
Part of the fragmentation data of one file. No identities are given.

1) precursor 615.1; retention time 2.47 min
83.0 6; 93.0 11; 121.0 5; 137.0 6; 138.0 45; 139.0 28; 155.0 6; 173.0 39; 191.1 100; 214.9 11; 215.0 11

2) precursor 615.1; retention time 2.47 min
83.0 16; 87.0 17; 93.0 9; 111.0 4; 111.6 4; 120.6 4; 121.0 6; 137.0 23; 138.0 67; 139.0 21; 146.8 4; 155.0 6; 173.0 15; 181.2 4; 191.1 100; 221.3 5; 221.4 4; 235.2 4

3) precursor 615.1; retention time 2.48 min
51.4 10; 52.1 11; 53.1 13; 53.7 12; 57.5 12; 66.4 13; 75.0 53; 83.0 31; 87.0 54; 93.0 25; 110.0 13; 121.0 17; 135.9 13; 137.0 25; 138.0 100; 191.1 71; 221.3 17; 281.3 13; 412.2 12

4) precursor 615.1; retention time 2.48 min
72.1 6; 85.8 5; 93.0 7; 125.0 4; 137.0 10; 138.0 51; 139.0 29; 151.0 6; 155.0 8; 173.0 37; 191.1 100; 221.4 7

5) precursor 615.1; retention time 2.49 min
64.1 12; 69.1 13; 71.0 13; 75.4 14; 138.0 72; 161.1 17; 179.8 16; 191.1 100; 221.3 22

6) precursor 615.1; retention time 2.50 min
57.6 9; 65.4 9; 104.4 8; 108.8 9; 138.0 48; 139.0 16; 153.8 10; 155.0 9; 173.0 20; 191.1 100; 215.0 50; 215.0 34; 215.4 10; 234.3 9; 253.6 9; 258.1 9; 271.6 8; 282.1 10; 304.3 12; 441.9 9

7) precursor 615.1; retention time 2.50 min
91.6 77; 138.0 100; 185.4 85; 187.7 94; 193.9 88; 249.7 88; 354.3 81

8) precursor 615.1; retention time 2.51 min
53.5 17; 53.9 16; 85.8 16; 124.1 17; 138.0 25; 139.0 20; 148.9 21; 154.8 18; 155.0 18; 181.4 17; 191.1 100; 200.0 17; 215.0 80; 215.0 43; 227.9 17; 304.3 20; 454.7 18

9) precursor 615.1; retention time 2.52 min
55.7 36; 56.8 34; 68.7 41; 138.0 100; 191.1 49; 241.0 39; 302.6 44; 355.8 44; 389.4 44; 576.4 54

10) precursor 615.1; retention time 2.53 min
80.3 9; 99.2 10; 122.0 10; 123.4 11; 137.0 11; 215.0 100; 215.0 20; 304.3 13; 320.4 11; 336.9 10; 425.2 11; 541.0 10

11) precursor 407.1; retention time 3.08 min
59.0 100; 59.0 13; 71.0 77; 72.0 14; 89.0 74; 101.0 16; 101.0 32; 102.6 13; 113.0 24; 114.4 13; 115.8 13; 119.0 13; 138.1 14; 174.8 13; 183.4 14; 216.1 28; 216.2 60; 230.9 16; 356.6 14; 363.0 14

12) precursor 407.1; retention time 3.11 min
52.0 23; 59.0 100; 65.7 20; 73.6 23; 107.4 17; 221.3 26; 302.0 19

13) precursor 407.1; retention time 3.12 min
59.0 100; 74.1 45; 95.7 50; 116.0 50; 210.5 51; 221.3 91; 359.0 56

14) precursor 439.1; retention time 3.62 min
68.1 80; 97.8 78; 141.0 83; 208.4 80; 221.3 100; 346.3 88; 394.6 82

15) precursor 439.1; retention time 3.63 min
57.0 82; 57.6 81; 76.6 75; 76.6 77; 81.2 74; 101.5 79; 104.3 68; 118.7 81; 123.3 90; 124.6 86; 149.0 100; 203.1 80

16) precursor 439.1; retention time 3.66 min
52.5 73; 52.8 79; 66.9 72; 78.2 79; 109.4 76; 110.1 75; 172.6 77; 201.6 100; 221.3 83; 221.3 84

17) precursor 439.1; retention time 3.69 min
54.0 64; 54.1 56; 54.2 73; 59.6 59; 69.3 62; 83.2 82; 94.1 91; 138.1 68; 141.0 94; 221.3 100

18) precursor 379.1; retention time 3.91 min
51.5 16; 54.1 15; 63.2 18; 147.0 32; 149.1 26; 175.0 66; 179.1 100; 230.6 16; 356.1 17

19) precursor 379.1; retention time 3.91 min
106.2 18; 109.7 20; 114.9 19; 147.0 100; 174.7 23; 221.3 31

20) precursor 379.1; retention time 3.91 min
68.1 12; 78.5 13; 89.7 13; 133.1 15; 141.4 12; 149.1 22; 175.0 83; 179.1 100; 179.5 13; 182.8 14; 200.4 13; 235.6 13; 369.0 14

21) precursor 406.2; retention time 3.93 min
50.5 9; 52.7 9; 62.0 100; 70.1 9; 87.0 9; 93.6 10; 198.4 10; 311.2 9; 311.2 12

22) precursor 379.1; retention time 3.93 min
55.3 21; 122.5 17; 125.3 20; 149.1 19; 175.0 100; 179.1 18; 183.6 18; 216.1 52; 216.2 54; 254.7 19; 319.9 19; 359.7 19

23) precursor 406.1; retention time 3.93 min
55.7 13; 57.7 12; 57.7 13; 62.0 100; 67.3 13; 69.5 12; 93.4 15; 138.4 15; 218.1 12; 221.3 26; 227.9 14; 245.8 16; 315.3 14

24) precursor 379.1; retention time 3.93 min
50.9 38; 51.0 45; 68.6 48; 104.3 47; 120.6 45; 123.5 47; 147.0 79; 175.0 100; 221.3 54; 308.8 54

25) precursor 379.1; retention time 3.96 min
63.6 40; 73.8 38; 75.3 43; 94.5 40; 101.5 47; 147.0 90; 175.0 100; 221.3 60; 358.7 49

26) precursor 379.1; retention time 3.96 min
50.9 52; 67.8 55; 99.5 52; 111.5 58; 122.3 54; 147.0 100; 159.9 55; 221.3 88; 287.7 57

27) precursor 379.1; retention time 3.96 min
82.1 23; 95.9 19; 115.8 19; 164.4 20; 175.0 88; 175.2 20; 176.5 23; 216.4 40; 216.4 100

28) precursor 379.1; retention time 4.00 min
53.0 49; 104.5 45; 136.0 46; 147.0 100; 175.0 95; 195.9 47; 200.8 50; 207.7 44; 221.3 63; 278.0 51

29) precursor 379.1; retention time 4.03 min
57.1 45; 59.1 48; 59.2 56; 79.8 50; 85.6 46; 91.2 52; 103.0 46; 114.3 45; 114.9 48; 144.9 50; 147.0 100; 175.0 87

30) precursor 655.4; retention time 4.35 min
57.4 10; 66.8 10; 72.2 12; 99.0 10; 108.5 10; 207.0 10; 233.3 9; 248.1 11; 253.5 10; 304.3 15; 396.7 12; 619.4 100
